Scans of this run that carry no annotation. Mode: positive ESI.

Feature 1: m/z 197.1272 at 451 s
mzs = [80.947,124.106,127.084,144.975,152.055,153.060,154.063,154.147,154.972,169.131,183.073,197.129];
intensities = [132,87,76,49,87,90,97,115,69,73,76,1000];

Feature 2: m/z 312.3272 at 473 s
mzs = [82.943,130.127,142.946,174.116,195.109,204.942,225.070,225.150,253.111,264.789,270.258,272.901,296.130,312.326];
intensities = [90,90,75,90,71,137,63,102,47,98,63,137,78,1000];

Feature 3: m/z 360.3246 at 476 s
mzs = [80.945,82.945,96.076,162.908,163.152,198.859,210.057,242.849,244.840,270.920,318.989,319.228,358.366,360.328];
intensities = [108,146,102,203,88,85,68,71,102,58,64,58,81,1000];

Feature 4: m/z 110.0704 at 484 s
mzs = [87.010,88.002,88.995,96.010,106.008,110.072];
intensities = [146,60,60,70,92,1000];

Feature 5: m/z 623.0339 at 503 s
mzs = [243.944,245.937,246.917,247.931,248.978,265.945,287.948,289.946,331.956,351.968,393.970,413.976,455.993,475.993,477.991,540.002,558.016,623.037];
intensities = [524,924,473,446,240,265,303,300,458,220,494,296,346,443,312,443,342,1000];

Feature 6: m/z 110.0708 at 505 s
mzs = [82.055,97.008,110.074];
intensities = [73,325,1000];

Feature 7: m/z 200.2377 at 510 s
mzs = [80.947,82.941,102.080,112.025,133.074,142.121,157.172,160.087,161.102,171.974,174.109,175.083,181.069,200.239];
intensities = [123,41,53,46,55,60,60,53,50,60,75,70,60,1000];

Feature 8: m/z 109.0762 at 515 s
mzs = [97.009,106.011,109.078];
intensities = [61,57,1000];

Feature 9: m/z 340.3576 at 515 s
mzs = [80.949,88.077,97.089,97.096,107.970,144.141,180.899,191.890,198.858,203.053,215.135,242.856,294.110,298.877,323.260,325.176,338.344,340.359];
intensities = [96,112,68,94,70,52,65,36,55,47,34,47,57,57,52,65,55,1000];

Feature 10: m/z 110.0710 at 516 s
mzs = [97.009,106.016,110.070];
intensities = [141,143,1000];

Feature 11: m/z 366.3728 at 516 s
mzs = [80.948,81.067,97.063,97.108,111.090,114.083,115.083,123.124,131.176,142.127,184.172,208.887,240.239,251.286,268.296,349.346,350.352,366.377];
intensities = [117,81,107,94,58,96,70,58,56,60,62,60,128,68,75,263,117,1000];

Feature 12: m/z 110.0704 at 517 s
mzs = [88.006,96.008,97.010,106.015,108.052,108.073,110.070];
intensities = [122,87,205,346,102,83,1000];

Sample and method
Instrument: maXis 4G
Method: direct injection, maXis 4G
Run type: blank
Project: AMG Bloom Attack untreated supernatant
Repository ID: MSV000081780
